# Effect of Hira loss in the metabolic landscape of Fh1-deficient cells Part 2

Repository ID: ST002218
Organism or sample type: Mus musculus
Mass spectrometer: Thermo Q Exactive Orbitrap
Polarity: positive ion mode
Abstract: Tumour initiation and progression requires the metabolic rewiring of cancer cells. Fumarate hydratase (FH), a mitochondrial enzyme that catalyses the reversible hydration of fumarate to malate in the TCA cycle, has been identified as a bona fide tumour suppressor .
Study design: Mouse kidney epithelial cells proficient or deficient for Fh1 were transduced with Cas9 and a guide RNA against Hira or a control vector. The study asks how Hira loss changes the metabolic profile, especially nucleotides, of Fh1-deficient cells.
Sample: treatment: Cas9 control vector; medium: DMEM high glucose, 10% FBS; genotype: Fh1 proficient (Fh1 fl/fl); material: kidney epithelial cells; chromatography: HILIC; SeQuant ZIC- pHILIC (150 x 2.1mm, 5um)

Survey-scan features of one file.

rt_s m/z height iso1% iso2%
656 80.049 2.5e5 - -
656 237.169 2.3e5 - -
657 545.129 5.3e5 - -
657 295.113 5.0e5 - -
657 130.009 4.0e5 - -
657 550.285 3.5e5 - -
657 347.170 2.5e5 - -
657 171.116 1.6e5 - -
657 608.385 1.3e5 - -
659 148.080 1.5e6 - -
659 238.045 9.4e5 - -
659 333.177 7.6e5 - -
659 148.070 7.1e5 - -
659 131.047 6.3e5 - -
659 189.087 6.2e5 - -
659 431.119 5.8e5 - -
659 346.047 4.0e5 - -
659 391.182 3.5e5 - -
659 344.228 2.8e5 - -
659 476.058 1.4e5 - -
659 108.081 1.2e5 - -
660 148.043 1.5e6 - -
660 148.068 1.3e6 - -
660 148.109 1.3e6 - -
660 148.076 9.7e5 - -
660 246.079 9.3e5 - -
660 88.076 6.8e5 - -
660 889.465 5.2e5 - -
660 172.060 4.6e5 - -
660 85.028 3.7e5 - -
660 386.192 3.7e5 - -
660 125.071 2.9e5 - -
660 82.053 2.9e5 - -
660 329.193 1.6e5 - -
660 84.042 1.4e5 - -
660 247.048 1.4e5 - -
661 175.071 2.7e5 - -
664 830.169 9.3e5 - -
664 190.071 7.0e5 - -
664 391.193 5.6e5 - -
664 309.129 5.2e5 - -
664 365.105 5.0e5 - -
664 889.108 4.7e5 - -
664 778.282 3.6e5 - -
664 164.092 2.3e5 - -
665 98.984 1.1e6 - -
665 460.195 6.5e5 - -
665 271.090 6.3e5 - -
665 88.076 6.2e5 - -
665 490.176 5.3e5 - -
665 241.154 4.4e5 - -
665 231.097 3.5e5 - -
665 556.190 3.0e5 - -
665 240.142 3.0e5 - -
665 257.149 2.4e5 - -
665 301.187 2.0e5 - -
666 513.139 8.3e5 - -
666 432.174 8.1e5 - -
666 304.114 6.2e5 - -
666 476.307 3.8e5 - -
666 270.148 3.2e5 - -
666 432.280 3.1e5 - -
666 117.091 2.8e5 - -
666 174.992 2.5e5 - -
666 74.060 2.0e5 - -
669 489.196 1.3e6 - -
669 831.362 7.8e5 - -
669 263.087 7.4e5 - -
670 184.040 1.1e6 - -
670 184.116 8.5e5 - -
670 219.097 8.1e5 - -
670 830.779 8.0e5 - -
671 184.108 1.2e6 - -
674 104.107 1.3e6 - -
674 166.026 7.9e5 - -
674 86.095 6.4e5 - -
674 80.973 3.2e5 - -
675 641.738 1.1e6 - -
675 91.784 5.1e5 - -
675 560.217 5.1e5 - -
675 71.072 2.7e5 - -
676 156.042 1.0e6 - -
676 768.121 8.3e5 - -
676 162.076 7.7e5 - -
676 652.729 6.8e5 - -
676 572.187 5.4e5 - -
676 91.988 2.0e5 - -
676 78.418 1.2e5 - -
677 184.038 1.1e6 - -
677 116.034 9.4e5 - -
677 561.196 5.2e5 - -
677 242.126 2.4e5 - -
678 377.150 1.0e6 - -
678 86.096 9.1e5 - -
678 205.143 4.8e5 - -
680 831.029 1.2e6 - -
680 831.447 6.7e5 - -
680 184.111 6.6e5 - -
680 425.044 5.7e5 - -
680 113.107 5.6e5 - -
680 90.091 5.3e5 - -
680 370.147 4.3e5 - -
680 82.053 1.7e5 - -
681 520.332 4.4e5 - -
682 118.086 1.3e6 - -
682 102.091 1.1e6 - -
682 831.114 9.3e5 - -
682 830.866 4.8e5 - -
682 184.120 3.6e5 - -
682 492.160 1.2e5 - -
683 388.254 5.0e5 - -
685 389.121 1.4e6 - -
685 343.123 8.1e5 - -
685 141.113 4.4e5 - -
685 242.077 4.1e5 - -
685 263.050 3.0e5 - -
686 360.150 9.2e5 - -
686 456.201 5.9e5 - -
686 325.113 5.7e5 - -
686 184.025 4.2e5 - -
686 124.087 4.2e5 - -
686 285.119 3.9e5 - -
686 163.060 2.9e5 - -
686 237.169 2.7e5 - -
687 548.171 4.1e5 - -
689 397.156 5.6e5 - -
689 365.105 4.7e5 - -
689 219.098 2.4e5 - -
689 264.047 1.9e5 - -
689 139.018 1.2e5 - -
690 767.104 5.6e5 - -
690 513.139 5.0e5 - -
690 184.111 3.8e5 - -
690 101.060 3.1e5 - -
690 151.096 2.7e5 - -
690 247.092 2.5e5 - -
690 242.126 2.4e5 - -
690 254.994 1.9e5 - -
691 74.096 9.1e5 - -
691 417.142 5.5e5 - -
691 830.779 4.8e5 - -
691 297.588 3.1e5 - -
691 606.248 3.1e5 - -
691 473.138 2.7e5 - -
691 246.079 2.5e5 - -
691 222.029 2.3e5 - -
691 247.048 1.8e5 - -
692 298.096 6.4e5 - -
692 830.693 4.9e5 155 -
692 354.123 2.4e5 - -
692 296.116 1.8e5 - -
692 221.138 1.7e5 - -
692 127.087 1.7e5 - -
692 100.039 1.4e5 - -
692 245.150 1.4e5 - -
692 152.128 1.4e5 - -
694 610.232 1.0e6 31 -
694 834.920 3.2e5 - -
694 839.292 2.7e5 - -
694 228.037 1.7e5 - -
694 167.106 1.5e5 - -
695 192.032 6.8e5 - -
695 271.103 4.5e5 - -
695 100.112 2.5e5 - -
695 81.045 1.9e5 - -
695 115.075 1.7e5 - -
695 394.189 1.7e5 - -
695 224.128 1.6e5 - -
696 348.070 1.4e6 - -
696 423.183 6.8e5 - -
696 282.118 5.5e5 - -
696 531.136 4.6e5 - -
696 188.055 3.3e5 - -
696 146.027 2.8e5 - -
696 84.044 1.9e5 - -
696 146.081 1.3e5 - -
697 416.169 6.3e5 - -
697 830.946 5.9e5 107 -
697 227.064 4.6e5 - -
697 410.130 3.8e5 - -
697 388.148 2.5e5 - -
697 404.187 2.0e5 - -
697 766.950 1.7e5 - -
697 832.775 1.5e5 - -
697 351.041 1.4e5 - -
699 173.021 1.0e6 - -
699 489.114 1.0e6 14 -
699 378.069 4.9e5 - -
699 302.063 2.7e5 - -
699 142.050 2.5e5 - -
699 246.108 1.9e5 - -
699 316.162 1.6e5 - -
699 284.053 1.5e5 - -
700 442.185 1.1e6 23 -
700 270.148 4.6e5 - -
700 355.011 3.0e5 - -
700 357.008 2.2e5 - -
700 186.123 1.8e5 - -
700 275.135 1.5e5 - -
700 172.097 1.5e5 - -
